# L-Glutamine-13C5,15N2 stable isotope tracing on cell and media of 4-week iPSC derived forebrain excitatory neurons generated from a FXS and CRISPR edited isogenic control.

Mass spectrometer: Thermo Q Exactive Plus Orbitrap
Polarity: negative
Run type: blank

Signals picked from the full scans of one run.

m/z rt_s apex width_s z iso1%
123.038 849 8.6e4 16 - -
149.071 849 8.4e4 48 - -
136.014 849 8.2e4 16 - -
201.089 849 8.2e4 16 - -
167.045 849 8.1e4 39 - -
164.057 849 8.0e4 14 - -
158.054 849 8.0e4 14 - -
145.040 849 7.6e4 19 - -
226.110 849 6.6e4 9 - -
247.095 849 6.1e4 4 - -
152.082 849 6.0e4 20 - -
96.984 849 5.9e4 7 - -
171.030 849 5.8e4 6 - -
197.058 849 5.4e4 12 - -
223.083 849 5.0e4 6 - -
116.024 850 4.3e5 41 - -
173.082 850 3.9e5 41 - -
228.089 850 2.7e5 33 - -
74.992 850 2.6e5 65 - -
119.060 850 1.9e5 41 - -
243.100 850 1.8e5 17 - -
226.073 850 1.5e5 17 - -
155.035 850 1.5e5 39 - -
147.055 850 1.5e5 43 - -
219.089 850 1.5e5 9 - -
224.094 850 1.0e5 16 - -
172.070 850 9.3e4 32 - -
256.084 850 8.7e4 10 - -
181.051 850 8.2e4 10 - -
176.065 850 7.9e4 16 - -
174.030 850 7.8e4 7 - -
187.081 850 7.1e4 6 - -
107.060 850 7.1e4 38 - -
266.116 850 6.8e4 6 - -
139.061 850 6.8e4 16 - -
209.068 850 6.6e4 16 - -
245.079 850 6.5e4 7 - -
216.052 850 6.4e4 14 - -
240.100 850 6.4e4 6 - -
131.060 850 6.3e4 14 - -
192.088 850 6.2e4 16 - -
204.077 850 6.0e4 22 - -
283.095 850 5.5e4 7 - -
124.059 850 5.5e4 6 - -
122.054 850 5.5e4 7 - -
151.070 850 5.3e4 10 - -
242.105 852 1.3e5 9 - -
160.070 852 9.1e4 32 - -
285.111 852 7.0e4 39 - -
155.946 852 5.1e4 6 - -
255.100 856 1.7e5 22 - -
257.116 856 9.5e4 16 - -
131.070 856 8.4e4 245 - -
227.068 856 8.2e4 33 - -
251.105 856 8.1e4 33 - -
249.090 856 7.1e4 10 - -
115.058 856 6.5e4 7 - -
132.983 856 6.3e4 12 - -
141.019 856 5.8e4 9 - -
127.075 856 5.6e4 13 - -
233.068 856 5.4e4 17 - -
278.116 856 5.2e4 10 - -
137.035 858 5.5e5 41 - -
111.019 858 4.7e5 43 - -
144.056 858 4.5e5 41 - -
152.046 858 4.2e5 41 - -
164.046 858 4.2e5 41 - -
133.040 858 4.2e5 41 - -
138.066 858 4.2e5 41 - -
198.078 858 3.9e5 41 - -
111.055 858 3.9e5 73 - -
190.073 858 3.8e5 41 - -
94.003 858 3.5e5 14 - -
201.078 858 3.5e5 41 - -
123.019 858 3.4e5 22 - -
96.008 858 3.3e5 39 - -
178.062 858 3.2e5 41 - -
120.019 858 3.1e5 41 - -
117.020 858 2.9e5 10 - -
147.030 858 2.8e5 22 - -
151.050 858 2.8e5 41 - -
205.073 858 2.7e5 41 - -
135.067 858 2.5e5 22 - -
176.046 858 2.4e5 23 - -
185.083 858 2.3e5 46 - -
200.057 858 2.3e5 23 - -
213.089 858 2.2e5 41 - -
200.094 858 2.2e5 41 - -
135.019 858 2.2e5 16 - -
161.082 858 2.2e5 45 - -
174.078 858 2.0e5 39 - -
137.046 858 2.0e5 43 - -
164.082 858 2.0e5 41 - -
169.051 858 2.0e5 38 - -
191.093 858 1.9e5 41 - -
211.073 858 1.7e5 39 - -
126.030 858 1.6e5 16 - -
79.029 858 1.6e5 26 - -
199.073 858 1.5e5 23 - -
141.030 858 1.4e5 22 - -
141.066 858 1.3e5 51 - -
167.057 858 1.2e5 46 - -
182.047 858 1.2e5 16 - -
72.992 858 1.2e5 39 - -
119.035 858 1.2e5 22 - -
93.045 858 1.1e5 41 - -
126.019 858 1.1e5 45 - -
206.068 858 1.1e5 30 - -
136.014 858 9.9e4 19 - -
218.104 858 9.7e4 45 - -
187.073 858 9.5e4 16 - -
139.014 858 8.6e4 22 - -
135.038 858 8.6e4 30 - -
99.007 858 8.5e4 45 - -
197.057 858 8.4e4 16 - -
216.052 858 8.2e4 6 - -
238.085 858 7.7e4 7 - -
174.030 858 7.1e4 13 - -
96.019 858 6.9e4 7 - -
190.081 858 6.3e4 7 - -
139.061 858 5.4e4 7 - -
220.147 858 5.4e4 4 - -
223.083 858 5.0e4 4 - -
97.039 859 4.6e5 55 - -
212.094 859 2.1e5 39 - -
158.035 859 2.0e5 39 - -
162.030 859 1.9e5 22 - -
156.056 859 1.9e5 41 - -
142.040 859 1.9e5 41 - -
176.057 859 1.9e5 41 - -
230.105 859 1.6e5 33 - -
229.084 859 1.6e5 15 - -
185.046 859 1.6e5 28 - -
158.071 859 1.6e5 41 - -
117.045 859 1.5e5 39 - -
176.082 859 1.5e5 39 - -
148.062 859 1.4e5 33 - -
207.088 859 1.4e5 23 - -
149.054 859 1.3e5 43 - -
212.057 859 1.2e5 41 - -
192.077 859 1.2e5 30 - -
170.046 859 1.2e5 39 - -
123.030 859 1.2e5 22 - -
215.068 859 1.0e5 39 - -
186.067 859 9.5e4 38 - -
217.084 859 9.4e4 36 - -
153.066 859 9.4e4 51 - -
197.083 859 9.3e4 41 - -
124.014 859 8.8e4 9 - -
174.041 859 8.7e4 32 - -
221.068 859 8.6e4 15 - -
127.014 859 8.3e4 23 - -
204.052 859 7.7e4 6 - -
170.072 859 7.6e4 17 - -
188.046 859 7.6e4 20 - -
231.100 859 6.8e4 17 - -
264.101 859 6.7e4 22 - -
186.041 859 6.6e4 13 - -
281.116 859 6.5e4 22 - -
181.051 859 6.5e4 6 - -
99.055 859 6.5e4 7 - -
207.052 859 6.3e4 6 - -
192.088 859 6.3e4 6 - -
171.030 859 6.1e4 14 - -
163.069 859 5.9e4 6 - -
187.081 859 5.6e4 6 - -
126.904 859 5.5e4 7 - -
239.105 860 1.0e5 33 - -
103.034 860 8.0e4 64 - -
262.095 860 5.9e4 7 - -
188.939 862 7.5e4 61 - -
78.958 862 7.4e4 65 - -
239.069 863 7.2e4 12 - -
260.116 863 5.1e4 6 - -
134.047 865 4.0e5 6 - -
216.089 865 3.5e5 41 - -
149.035 865 2.1e5 23 - -
232.084 865 1.9e5 16 - -
230.068 865 1.5e5 15 - -
215.093 865 1.3e5 23 - -
189.041 865 1.3e5 23 - -
137.071 865 1.0e5 30 - -
106.048 865 8.1e4 9 - -
252.100 865 8.0e4 24 - -
172.970 865 6.8e4 23 - -
222.915 865 6.6e4 4 - -
254.105 865 6.2e4 32 - -
121.059 865 6.2e4 7 - -
296.127 865 5.4e4 19 - -
324.122 865 5.0e4 4 - -
119.024 866 5.4e5 39 - -
173.046 866 5.3e5 41 - -
202.073 866 5.0e5 41 - -
177.077 866 4.9e5 41 - -
172.062 866 4.9e5 41 - -
146.035 866 4.9e5 41 - -
86.023 866 4.8e5 113 - -
135.055 866 3.9e5 41 - -
214.073 866 3.7e5 41 - -
166.061 866 3.7e5 41 - -
